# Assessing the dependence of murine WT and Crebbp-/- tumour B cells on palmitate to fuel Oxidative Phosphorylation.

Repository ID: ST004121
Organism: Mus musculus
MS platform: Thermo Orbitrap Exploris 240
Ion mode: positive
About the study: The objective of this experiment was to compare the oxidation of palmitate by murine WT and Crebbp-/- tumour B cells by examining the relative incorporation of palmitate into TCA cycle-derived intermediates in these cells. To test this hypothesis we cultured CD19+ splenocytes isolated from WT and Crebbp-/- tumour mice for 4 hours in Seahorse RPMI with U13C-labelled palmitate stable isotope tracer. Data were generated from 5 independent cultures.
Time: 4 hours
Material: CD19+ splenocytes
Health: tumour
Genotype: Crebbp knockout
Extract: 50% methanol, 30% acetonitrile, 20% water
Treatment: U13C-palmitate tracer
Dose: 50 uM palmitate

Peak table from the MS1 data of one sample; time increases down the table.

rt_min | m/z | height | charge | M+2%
1.42 | 76.286 | 7.3e5 | - | -
1.42 | 803.658 | 5.6e5 | - | -
1.42 | 313.274 | 5.3e5 | - | -
1.42 | 359.316 | 4.2e5 | - | -
1.42 | 675.544 | 3.7e5 | - | -
1.42 | 769.506 | 3.4e5 | - | -
1.42 | 846.443 | 3.3e5 | - | -
1.42 | 183.078 | 2.6e5 | - | -
1.42 | 822.599 | 2.4e5 | - | -
1.42 | 446.254 | 2.3e5 | - | -
1.42 | 280.162 | 2.2e5 | - | -
1.42 | 239.128 | 2.0e5 | - | -
1.44 | 428.374 | 4.7e5 | - | -
1.44 | 538.387 | 3.8e5 | - | -
1.44 | 608.386 | 3.7e5 | - | -
1.44 | 336.181 | 3.5e5 | - | -
1.44 | 816.642 | 2.6e5 | - | -
1.44 | 76.175 | 2.0e5 | - | -
1.44 | 78.287 | 1.9e5 | - | -
1.45 | 228.196 | 1.2e6 | - | -
1.45 | 207.159 | 1.0e6 | - | -
1.45 | 460.270 | 7.5e5 | - | -
1.45 | 733.619 | 3.0e5 | - | -
1.45 | 466.329 | 3.0e5 | - | -
1.45 | 702.563 | 2.4e5 | - | -
1.45 | 388.197 | 2.3e5 | - | -
1.45 | 101.060 | 2.3e5 | - | -
1.47 | 520.332 | 5.8e5 | - | -
1.47 | 158.154 | 4.4e5 | - | -
1.47 | 209.154 | 4.2e5 | - | -
1.47 | 224.186 | 3.2e5 | - | -
1.47 | 652.412 | 2.9e5 | - | -
1.47 | 651.538 | 2.6e5 | - | -
1.47 | 438.298 | 2.4e5 | - | -
1.47 | 251.185 | 2.1e5 | - | -
1.47 | 438.379 | 2.0e5 | - | -
1.48 | 426.358 | 8.5e5 | 1 | -
1.48 | 564.359 | 5.3e5 | - | -
1.48 | 415.393 | 2.4e5 | - | -
1.48 | 791.627 | 2.0e5 | - | -
